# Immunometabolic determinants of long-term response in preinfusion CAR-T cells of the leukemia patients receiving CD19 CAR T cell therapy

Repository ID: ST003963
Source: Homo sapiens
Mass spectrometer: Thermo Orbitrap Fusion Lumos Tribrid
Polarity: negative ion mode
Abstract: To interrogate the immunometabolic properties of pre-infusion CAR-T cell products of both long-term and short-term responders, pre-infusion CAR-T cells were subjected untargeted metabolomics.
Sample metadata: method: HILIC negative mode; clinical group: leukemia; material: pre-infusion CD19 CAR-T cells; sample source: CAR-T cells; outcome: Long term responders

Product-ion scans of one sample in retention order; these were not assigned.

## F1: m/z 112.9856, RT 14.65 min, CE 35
add_peak(68.9955, 100)
add_peak(112.9854, 3)

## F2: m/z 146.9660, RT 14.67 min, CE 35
add_peak(61.9880, 100)
add_peak(76.9697, 4)
add_peak(144.9959, 2)

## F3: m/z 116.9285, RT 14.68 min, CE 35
add_peak(59.0136, 6)
add_peak(73.0293, 3)
add_peak(75.0086, 3)
add_peak(99.9255, 100)
add_peak(116.9282, 84)

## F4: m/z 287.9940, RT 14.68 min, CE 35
add_peak(59.0135, 100)
add_peak(60.0169, 12)
add_peak(61.9880, 5)
add_peak(144.9516, 2)
add_peak(203.9730, 2)
add_peak(204.9733, 8)
add_peak(228.9735, 6)

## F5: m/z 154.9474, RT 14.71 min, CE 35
add_peak(59.0136, 100)
add_peak(154.9472, 5)

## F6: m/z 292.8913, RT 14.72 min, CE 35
add_peak(136.0889, 5)
add_peak(192.1151, 8)
add_peak(193.1594, 8)
add_peak(214.9134, 42)
add_peak(220.1462, 36)
add_peak(221.1540, 70)
add_peak(232.9242, 52)
add_peak(236.1049, 45)
add_peak(274.8801, 100)
add_peak(292.8907, 16)

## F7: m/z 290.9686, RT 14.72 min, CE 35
add_peak(59.0136, 8)
add_peak(61.9881, 100)
add_peak(79.9571, 9)
add_peak(142.9438, 7)
add_peak(184.9546, 3)
add_peak(214.9134, 3)
add_peak(232.9244, 7)

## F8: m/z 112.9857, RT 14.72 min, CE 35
add_peak(68.9954, 100)
add_peak(112.9853, 3)

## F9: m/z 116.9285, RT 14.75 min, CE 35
add_peak(59.0135, 6)
add_peak(73.0292, 4)
add_peak(75.0085, 2)
add_peak(99.9254, 100)
add_peak(116.9281, 84)

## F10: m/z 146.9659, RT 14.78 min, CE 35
add_peak(61.9881, 100)
add_peak(76.9698, 3)
add_peak(144.9960, 3)

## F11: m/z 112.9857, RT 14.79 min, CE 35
add_peak(68.9955, 100)
add_peak(112.9854, 3)

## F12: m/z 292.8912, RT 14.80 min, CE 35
add_peak(136.0890, 6)
add_peak(192.1152, 9)
add_peak(193.1594, 12)
add_peak(214.9135, 42)
add_peak(220.1463, 40)
add_peak(221.1541, 85)
add_peak(232.9242, 57)
add_peak(236.1050, 51)
add_peak(274.8802, 100)
add_peak(292.8908, 20)

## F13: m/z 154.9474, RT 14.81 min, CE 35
add_peak(59.0135, 100)
add_peak(154.9469, 5)

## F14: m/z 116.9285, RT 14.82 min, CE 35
add_peak(59.0136, 5)
add_peak(73.0292, 3)
add_peak(75.0085, 3)
add_peak(99.9255, 100)
add_peak(116.9282, 83)

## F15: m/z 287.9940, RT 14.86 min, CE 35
add_peak(59.0135, 100)
add_peak(60.0169, 12)
add_peak(61.9880, 4)
add_peak(143.9514, 2)
add_peak(144.9519, 3)
add_peak(203.9727, 3)
add_peak(204.9734, 8)
add_peak(228.9736, 6)

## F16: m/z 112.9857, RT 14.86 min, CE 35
add_peak(68.9954, 100)
add_peak(112.9852, 3)

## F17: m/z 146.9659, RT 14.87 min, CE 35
add_peak(61.9881, 100)
add_peak(76.9698, 3)
add_peak(144.9960, 2)

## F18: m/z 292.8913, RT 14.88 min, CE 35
add_peak(136.0889, 6)
add_peak(192.1152, 10)
add_peak(193.1593, 17)
add_peak(214.9135, 46)
add_peak(220.1462, 50)
add_peak(221.1540, 99)
add_peak(232.9242, 62)
add_peak(236.1049, 60)
add_peak(274.8802, 100)
add_peak(292.8907, 18)

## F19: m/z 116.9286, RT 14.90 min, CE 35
add_peak(59.0135, 5)
add_peak(73.0292, 3)
add_peak(75.0084, 2)
add_peak(99.9254, 100)
add_peak(116.9281, 84)

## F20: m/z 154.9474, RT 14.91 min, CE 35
add_peak(59.0136, 100)
add_peak(154.9473, 5)

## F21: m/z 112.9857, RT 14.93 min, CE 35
add_peak(68.9955, 100)
add_peak(112.9853, 3)

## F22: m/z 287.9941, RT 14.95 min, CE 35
add_peak(59.0135, 100)
add_peak(60.0169, 11)
add_peak(61.9880, 4)
add_peak(143.9515, 2)
add_peak(144.9517, 4)
add_peak(203.9726, 3)
add_peak(204.9734, 8)
add_peak(228.9738, 7)

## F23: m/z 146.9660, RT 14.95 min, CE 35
add_peak(57.9754, 3)
add_peak(61.9881, 100)
add_peak(76.9698, 3)
add_peak(144.9961, 2)

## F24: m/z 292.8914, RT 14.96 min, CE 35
add_peak(136.0888, 7)
add_peak(192.1151, 9)
add_peak(193.1593, 11)
add_peak(214.9133, 43)
add_peak(220.1461, 41)
add_peak(221.1539, 87)
add_peak(232.9241, 55)
add_peak(236.1048, 57)
add_peak(274.8800, 100)
add_peak(292.8905, 16)

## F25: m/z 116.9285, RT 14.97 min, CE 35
add_peak(59.0136, 5)
add_peak(73.0293, 3)
add_peak(75.0085, 2)
add_peak(99.9256, 100)
add_peak(116.9283, 86)

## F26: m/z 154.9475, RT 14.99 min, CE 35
add_peak(59.0136, 100)
add_peak(154.9473, 5)

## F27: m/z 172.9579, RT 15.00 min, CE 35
add_peak(50.7142, 100)
add_peak(72.7160, 44)
add_peak(74.0667, 45)
add_peak(82.5786, 44)
add_peak(112.6671, 47)
add_peak(126.4400, 48)
add_peak(149.5016, 50)
add_peak(157.7199, 53)
add_peak(158.1825, 58)

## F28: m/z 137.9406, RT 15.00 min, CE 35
add_peak(55.6849, 92)
add_peak(57.1763, 94)
add_peak(58.4162, 100)
add_peak(70.6578, 98)
add_peak(75.7230, 96)
add_peak(101.8071, 99)
add_peak(106.2765, 96)
add_peak(111.9865, 97)
add_peak(120.1830, 95)
add_peak(121.8206, 93)
